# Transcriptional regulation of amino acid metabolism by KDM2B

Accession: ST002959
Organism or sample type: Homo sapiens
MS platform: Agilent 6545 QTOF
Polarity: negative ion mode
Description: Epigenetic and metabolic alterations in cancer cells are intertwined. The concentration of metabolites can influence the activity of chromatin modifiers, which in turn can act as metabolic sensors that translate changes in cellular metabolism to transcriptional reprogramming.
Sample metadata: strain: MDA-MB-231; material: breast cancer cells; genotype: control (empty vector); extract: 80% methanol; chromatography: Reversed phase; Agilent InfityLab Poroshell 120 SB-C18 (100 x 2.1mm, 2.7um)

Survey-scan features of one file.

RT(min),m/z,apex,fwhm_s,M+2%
9.75,511.1330,7.5e4,4,-
9.76,241.0104,2.8e5,212,-
9.76,891.4643,8.9e4,5,-
9.76,914.4701,4.8e4,6,-
9.78,333.0184,1.1e5,55,-
9.78,563.7295,3.7e4,5,-
9.79,408.1243,5.0e4,4,-
9.79,701.3747,4.6e4,3,-
9.79,801.8351,4.5e4,4,-
9.80,256.1552,8.1e4,4,-
9.80,885.8674,5.1e4,3,-
9.81,317.0063,7.5e4,198,-
9.81,165.0373,4.8e4,84,-
9.82,231.0499,1.0e5,37,-
9.82,229.1077,4.5e4,16,-
9.82,245.1396,3.7e4,3,-
9.85,333.0920,3.5e5,4,-
9.86,672.2942,4.9e4,7,-
9.88,345.0383,3.7e4,22,-
9.91,231.1233,2.5e5,5,-
9.91,145.0860,2.2e5,4,-
9.91,336.1926,8.1e4,5,-
9.91,265.0324,5.9e4,7,-
9.91,213.1125,5.8e4,5,-
9.92,335.0139,5.5e4,4,-
9.92,297.0364,4.1e4,52,-
9.92,432.1808,3.7e4,3,-
9.93,371.0594,6.8e4,48,-
9.93,766.4055,6.6e4,5,-
9.95,125.0958,9.3e4,5,-
9.97,361.1504,5.5e4,6,-
9.98,289.0116,7.7e4,183,-
9.98,265.0104,5.7e4,6,-
9.99,319.0025,1.3e5,140,-
9.99,170.8321,4.8e4,229,-
10.00,315.0279,8.1e4,136,-
10.00,656.3987,3.8e4,4,-
10.01,825.9201,9.3e4,4,-
10.01,269.0418,5.3e4,5,-
10.02,301.0115,1.0e5,135,-
10.02,243.0060,4.3e4,90,-
10.02,409.0138,3.8e4,46,-
10.03,331.0228,6.6e4,167,-
10.03,245.1394,4.2e4,5,-
10.04,421.0373,2.5e5,5,14
10.04,237.0766,1.9e5,5,-
10.04,411.0092,7.6e4,7,-
10.04,498.9796,4.9e4,5,-
10.04,434.0833,3.9e4,5,-
10.04,379.0410,3.9e4,7,-
10.05,349.0131,9.0e4,240,-
10.05,375.0294,8.4e4,6,-
10.05,324.9929,6.1e4,58,-
10.05,451.0234,5.1e4,17,-
10.05,409.0501,3.7e4,5,-
10.06,245.0017,1.3e5,91,-
10.06,466.1660,7.8e4,4,-
10.06,405.0006,4.2e4,106,-
10.07,209.0034,1.3e5,100,-
10.07,244.1550,3.6e4,4,-
10.08,269.0059,5.8e4,4,-
10.09,605.3322,4.2e4,5,-
10.09,295.0208,4.0e4,19,-
10.10,265.0324,5.9e4,2,-
10.11,188.9322,4.6e4,28,-
10.13,203.1281,7.5e4,6,-
10.14,803.8411,5.0e4,4,-
10.14,279.0074,2.1e5,47,-
10.14,224.9945,8.0e4,98,-
10.14,259.1183,7.5e4,5,-
10.14,265.0106,5.5e4,5,-
10.15,508.0315,4.2e4,5,-
10.16,255.0262,1.6e5,115,-
10.16,476.0928,1.5e5,4,8
10.16,490.0876,1.5e5,4,38
10.18,390.2394,9.2e4,4,-
10.18,901.4376,7.2e4,5,-
10.20,479.1672,6.0e4,3,-
10.20,229.1439,3.6e4,5,-
10.22,243.1234,3.6e5,4,-
10.22,265.0324,5.5e4,5,-
10.22,461.1666,4.7e4,5,-
10.22,189.0353,4.0e4,4,-
10.23,194.0451,2.2e5,5,-
10.23,201.0761,4.7e4,5,-
10.25,207.0292,4.4e4,8,-
10.26,257.1397,1.8e5,9,-
10.26,299.1501,4.1e4,17,-
10.29,949.4086,5.1e4,5,-
10.30,331.0222,5.9e4,7,-
10.30,645.1369,6.0e4,5,-
10.30,245.1031,4.5e4,8,-
10.32,299.0164,5.6e4,227,-
10.33,257.0054,3.7e4,18,-
10.34,268.9854,9.9e4,26,-
10.38,267.0906,1.4e5,5,-
10.39,345.0384,4.2e4,4,-
10.41,1172.5954,9.4e4,4,-
10.41,173.0447,9.0e4,129,-
10.41,676.8473,3.8e4,5,-
10.42,365.0247,1.0e5,57,-
10.42,229.1077,6.3e4,5,-
10.44,454.1116,3.3e5,5,7
10.44,259.1184,5.1e4,9,-
10.44,206.0165,3.6e4,4,-
10.45,253.0101,7.7e4,136,-
10.46,245.1032,2.1e5,6,-
10.48,201.1126,9.3e4,6,-
10.49,769.4232,2.1e5,4,-
10.49,324.9929,6.1e4,6,-
10.49,787.4126,5.1e4,5,-
10.49,704.3792,4.2e4,4,-
10.49,267.0090,3.9e4,5,-
10.51,311.0146,5.0e4,36,-
10.51,331.0023,6.1e4,26,-
10.51,207.0039,4.3e4,9,-
10.52,419.0163,3.8e4,69,-
10.53,375.1655,1.7e5,5,-
10.53,297.0167,4.4e4,10,-
10.53,509.2772,3.6e4,4,-
10.54,526.1319,8.7e4,5,-
10.58,301.0117,1.0e5,15,-
10.58,287.0323,1.0e5,43,-
10.58,189.0353,3.9e4,12,-
10.59,257.1397,1.3e5,14,-
10.59,321.0176,1.1e5,88,-
10.59,409.0504,3.8e4,12,-
10.60,239.0961,4.5e4,5,-
10.61,247.0280,1.0e5,6,-
10.61,188.9323,4.1e4,9,-
10.62,258.1714,9.5e4,5,-
10.62,281.0055,5.7e4,104,-
10.64,157.0147,4.6e4,6,-
10.64,202.0376,4.5e4,6,-
10.66,511.1330,6.1e4,5,-
10.67,677.3443,4.5e4,6,-
10.68,229.1439,1.7e5,6,-
10.68,680.3178,1.0e5,5,-
10.68,407.0351,3.7e4,56,-
10.69,271.0010,1.2e5,47,-
10.69,202.0185,4.6e4,5,-
10.70,333.0186,1.3e5,134,-
10.71,377.0438,4.2e4,105,-
10.72,343.0221,4.5e4,55,-
10.72,154.9915,4.2e4,172,-
10.73,475.1828,1.1e5,4,-
10.73,285.0168,6.9e4,78,-
10.73,160.9755,5.1e4,5,-
10.73,207.0292,4.2e4,10,-
10.73,459.0479,3.8e4,8,-
10.74,526.1316,6.2e4,5,-
10.74,202.0375,4.4e4,5,-
10.75,199.0969,7.4e4,5,-
10.75,313.0120,6.6e4,137,-
10.75,268.9854,5.9e4,12,-
10.76,317.0232,7.0e4,15,-
10.76,257.0020,4.2e4,17,-
10.76,206.0166,3.7e4,11,-
10.79,735.8678,1.2e5,5,-
10.79,164.9263,9.2e4,166,-
10.79,107.0143,4.7e4,537,-
10.80,360.2391,7.7e4,5,-
10.80,161.0445,6.4e4,15,-
10.82,365.1176,2.1e5,4,-
10.82,191.0341,6.9e4,7,-
10.83,229.0534,1.1e5,5,-
10.83,320.9983,9.2e4,4,-
10.85,459.0475,3.8e4,6,-
10.87,941.4403,8.7e4,4,-
10.87,477.0375,4.7e4,31,-
10.87,459.0112,4.3e4,17,-
10.88,355.0206,3.5e5,182,-
10.88,238.9948,2.0e5,35,-
10.88,222.9993,1.1e5,58,-
10.88,363.0290,6.5e4,149,-
10.88,862.4754,5.2e4,4,-
10.88,310.0017,4.2e4,88,-
10.89,177.0182,1.1e5,5,-
10.89,300.9915,9.2e4,6,-
10.91,384.9938,7.4e4,70,-
10.91,259.1550,6.6e4,4,-
10.92,723.4291,7.3e4,5,-
10.92,242.9853,6.9e4,51,-
10.92,375.1659,3.9e4,7,-
10.93,381.0191,1.0e5,234,-
10.93,353.0045,9.7e4,8,-
10.93,821.4191,7.9e4,4,17
10.93,376.1341,5.6e4,4,-
10.94,476.0929,2.6e5,4,8
10.94,254.0305,8.8e4,5,-
10.94,317.0068,6.8e4,8,-
10.94,508.0315,5.1e4,5,-
10.94,441.0209,4.6e4,85,-
10.94,207.0292,4.5e4,8,-
10.94,99.0073,3.9e4,55,-
10.95,323.0138,3.4e5,203,25
10.95,246.9810,1.6e5,36,-
10.95,310.9970,1.3e5,43,-
10.95,526.1660,1.1e5,5,-
10.95,292.9865,8.6e4,23,-
10.95,490.0878,8.4e4,5,-
10.95,281.0451,5.1e4,5,-
10.95,377.0247,4.7e4,18,-
10.96,395.0349,6.3e4,108,-
10.96,465.0185,3.7e4,8,-
10.97,343.0034,5.8e4,16,-
10.97,171.1018,4.0e4,15,-
10.98,365.0242,1.1e5,10,-
10.98,423.1243,6.3e4,4,-
11.00,255.0262,1.4e5,49,-
11.00,268.9853,5.7e4,8,-
11.01,320.9983,9.4e4,2,-
11.01,377.0439,4.0e4,9,-
11.02,409.0504,3.9e4,3,-
11.02,202.0185,5.0e4,15,-
11.02,259.1184,4.4e4,7,-
11.03,301.0120,8.4e4,11,-
11.03,281.0047,5.0e4,20,-
11.03,357.1014,3.8e4,5,-
11.04,176.9971,1.1e5,5,-
11.04,768.8533,8.8e4,4,-
11.04,236.0411,7.2e4,73,-
11.06,250.9944,7.9e4,71,-
11.06,437.0078,3.9e4,76,-
11.08,245.1396,2.0e5,5,-
11.09,287.1401,7.1e4,4,-
11.10,427.0412,6.5e4,81,-
11.10,423.1241,5.3e4,4,-
11.10,202.0185,4.9e4,6,-
11.11,243.1602,6.3e4,7,-
11.12,259.1549,6.0e4,5,-
11.13,324.9930,1.0e5,50,-
11.13,288.9916,9.8e4,16,-
11.13,228.9895,6.2e4,25,-
11.13,406.9967,3.7e4,3,-
11.15,303.0076,1.2e5,95,-
11.15,320.9983,9.5e4,6,-
11.15,227.1283,7.7e4,4,-
11.15,419.0326,7.4e4,8,-
11.15,207.1019,4.5e4,2,-
11.15,374.9902,4.4e4,14,-
11.15,294.9822,2.9e5,20,-
11.17,273.0168,3.0e5,233,-
11.17,317.0233,7.9e4,13,-
11.17,1154.2107,4.2e4,4,-
11.17,197.0025,4.4e4,57,-
11.18,273.1345,9.3e4,5,-
11.19,185.0812,3.6e4,4,-
11.19,409.0505,3.6e4,10,-
11.21,368.9997,1.8e5,59,-
11.21,236.0961,1.4e5,5,-
11.21,267.0064,5.5e4,43,-
11.21,207.0039,4.4e4,9,-
11.21,345.1556,4.2e4,5,-
11.23,258.1714,1.1e5,5,-
11.25,461.1932,3.8e4,13,-
11.26,347.0334,7.4e4,131,-
11.26,317.0059,6.5e4,5,-
11.26,395.0348,5.6e4,9,-
11.26,377.0247,5.6e4,7,-
11.26,186.9978,5.4e4,14,-
11.27,120.0443,1.0e5,5,-
11.27,697.8725,9.0e4,4,-
11.28,267.0773,1.9e5,5,-
11.28,303.0551,1.6e5,4,-
11.30,300.9916,1.2e5,131,-
11.30,367.0033,9.6e4,154,-
11.30,321.0571,9.2e4,4,-
11.31,351.0087,2.1e5,166,-
11.32,365.0243,1.1e5,10,-
11.32,311.0133,7.4e4,26,-
11.32,281.0454,4.9e4,12,-
11.33,375.0278,4.4e4,9,-
11.33,356.0236,4.3e4,164,-
11.34,459.0481,4.8e4,7,-
11.34,479.0179,4.1e4,79,-
11.36,303.0076,1.1e5,88,-
11.36,289.0086,8.1e4,16,-
11.36,435.0281,5.7e4,18,-
11.36,257.1397,2.9e5,5,-
11.36,368.9998,1.9e5,56,-
11.36,177.0183,1.4e5,31,-
11.36,411.0470,5.7e4,6,-
11.38,713.4016,9.8e4,4,27
11.38,293.0042,5.3e4,37,-
11.38,469.0138,4.7e4,80,-
11.38,483.0291,4.6e4,59,-
11.39,365.1176,3.2e5,4,-
11.39,229.0088,6.9e4,13,-
11.39,189.0352,6.3e4,57,-
11.39,259.1184,5.4e4,6,-
11.39,187.0966,6.2e4,12,-
11.39,206.0165,4.8e4,40,-
11.40,389.1815,7.5e4,5,-
11.40,376.9866,6.7e4,6,-
11.40,298.9960,6.4e4,50,-
11.41,459.0480,5.6e4,4,-
11.43,287.1978,4.1e4,3,-
11.43,185.1176,5.4e4,6,-
11.44,319.0383,1.4e5,42,-
11.44,215.1282,5.7e4,3,-
11.44,345.0178,5.7e4,93,-
11.44,459.0111,5.4e4,12,-
11.44,346.0570,4.0e4,70,-
11.45,409.0310,4.7e4,5,-
11.46,221.1289,2.1e5,5,-
11.46,178.1228,6.4e4,5,-
11.47,320.9983,1.2e5,23,-
11.47,367.0027,1.0e5,5,-
11.47,343.0201,8.7e4,30,-
11.47,267.1351,8.2e4,5,-
11.47,165.0374,7.3e4,127,-
11.47,461.0070,4.8e4,25,-
11.48,223.0974,2.5e5,4,-
11.48,257.0021,4.7e4,38,-
11.49,315.1818,4.4e4,11,-
11.51,302.0307,4.4e4,6,-
11.52,273.1346,6.2e4,6,-
11.53,381.1675,1.1e5,6,-
11.53,228.9896,4.6e4,15,-
11.54,300.0628,1.3e5,5,-
11.54,336.0393,1.1e5,5,-
11.54,173.0269,7.3e4,4,-
11.54,271.1556,5.4e4,5,-
11.54,206.0164,4.7e4,6,-
11.55,346.0682,4.8e4,4,-
11.55,243.0054,3.9e4,6,-
11.56,241.1446,5.9e4,5,-
11.56,298.9963,5.2e4,3,-
11.57,281.0026,1.0e5,41,-
11.60,489.1986,4.0e4,6,-
11.60,215.0415,4.0e4,8,-
11.61,319.0639,1.2e5,6,-
11.61,247.0002,1.1e5,6,-
11.61,259.1183,5.9e4,3,-
11.61,206.0497,5.0e4,6,-
11.61,473.0263,4.5e4,81,-
11.62,187.1329,6.6e4,4,-
11.64,331.0022,8.3e4,106,-
11.66,242.9853,4.8e4,16,-
11.67,343.0197,1.0e5,14,-
11.68,245.1395,5.9e4,6,-
11.68,231.1600,4.2e4,4,-
11.71,401.0059,1.8e5,92,-
11.71,319.0385,1.2e5,10,-
11.71,268.9853,1.0e5,56,-
11.71,173.0269,8.5e4,8,-
11.73,358.9955,3.2e5,100,-
11.73,337.0291,2.2e5,183,-
11.73,415.0219,1.6e5,147,-
11.73,427.0413,7.0e4,13,-
11.73,1034.5541,7.0e4,4,-
11.74,207.0460,4.5e4,9,-
11.74,469.0126,4.2e4,3,-
11.75,365.0240,1.2e5,60,-
11.75,411.0470,6.7e4,17,-
11.75,310.9955,6.0e4,12,-
11.76,397.0301,1.2e5,117,-
11.76,413.0262,9.5e4,132,-
11.77,102.9553,1.5e5,360,-
11.77,399.0097,1.1e5,187,-
11.77,387.0258,2.8e5,146,-
11.77,283.0008,1.3e5,136,-
11.77,411.0096,6.7e4,3,-
11.77,161.0445,6.1e4,52,-
11.77,856.9297,4.4e4,4,-
11.77,487.0049,3.8e4,58,-
11.78,289.1659,6.9e4,4,-
11.78,377.0249,5.7e4,12,-
11.80,501.0202,5.3e4,81,-
11.80,515.0352,3.9e4,41,-
11.80,446.8927,3.6e4,9,-
11.81,215.1282,2.0e5,5,-
11.82,287.0127,1.1e5,116,-
11.83,329.0042,1.6e5,48,-
11.84,259.1549,1.0e5,5,-
11.84,292.9867,7.5e4,8,-
11.84,299.0124,6.0e4,68,-
11.84,344.9970,5.3e4,8,-
11.85,188.9507,1.6e5,6,-
11.86,253.1083,1.3e5,7,-
11.88,271.1556,5.6e4,6,-
11.89,403.1976,9.1e4,5,-
11.89,264.1374,8.9e4,4,-
11.91,317.0233,9.0e4,57,-
11.91,296.1479,8.1e4,4,-
11.91,421.1870,5.1e4,4,-
11.91,207.0178,4.2e4,6,-
11.92,296.9976,3.3e5,19,-
11.92,383.0148,1.7e5,195,-
11.92,173.0447,8.4e4,29,-
11.92,311.0134,7.0e4,4,-
11.92,461.0068,6.4e4,6,-
11.92,213.1126,5.3e4,4,-
11.93,418.2347,1.3e5,4,-
11.93,372.2296,8.2e4,5,-
11.93,193.0898,7.8e4,4,-
11.93,406.9967,7.3e4,42,-
11.93,392.0048,4.3e4,93,-
11.94,587.7625,1.7e5,5,-
